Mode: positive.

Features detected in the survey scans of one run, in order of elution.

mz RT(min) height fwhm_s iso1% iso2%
823.168 5.54 3.1e1 3 - -
653.129 5.54 2.3e1 3 - -
715.144 5.55 4.3e1 7 - -
715.129 5.56 3.9e1 6 - -
141.963 5.56 3.5e1 11 - -
141.961 5.57 3.4e1 4 - -
433.204 5.58 5.9e1 4 - -
581.156 5.59 2.1e1 4 - -
158.003 5.62 4.1e1 28 - -
468.202 5.63 4.2e1 4 - -
401.131 5.63 2.3e1 3 - -
128.953 5.64 4.2e1 14 - -
563.244 5.65 2.2e1 4 - -
169.978 5.65 2.1e1 6 - -
111.991 5.65 1.2e1 5 - -
599.266 5.66 3.3e1 3 - -
115.969 5.66 1.5e1 5 - -
817.151 5.67 1.3e1 4 - -
589.110 5.69 2.5e1 2 - -
154.986 5.69 1.2e1 5 - -
660.116 5.70 4.7e1 3 - -
741.145 5.70 3.6e1 3 - -
671.146 5.71 2.0e1 4 - -
768.239 5.72 3.0e1 4 - -
711.125 5.73 3.5e1 3 49 -
112.961 5.73 1.9e1 9 - -
102.017 5.73 1.7e1 5 - -
110.021 5.74 1.8e1 10 - -
100.513 5.76 1.2e1 7 - -
186.958 5.78 2.8e1 3 - -
100.510 5.80 1.1e1 3 - -
111.992 5.81 1.5e1 4 - -
1317.104 5.83 1.2e1 2 - -
219.095 5.84 7.2e1 4 - -
115.965 5.84 1.4e1 3 - -
113.968 5.84 6.6e1 23 - -
141.962 5.85 4.7e1 16 - -
110.021 5.85 2.3e1 7 - -
111.986 5.85 1.9e1 8 - -
227.016 5.86 4.1e1 3 - -
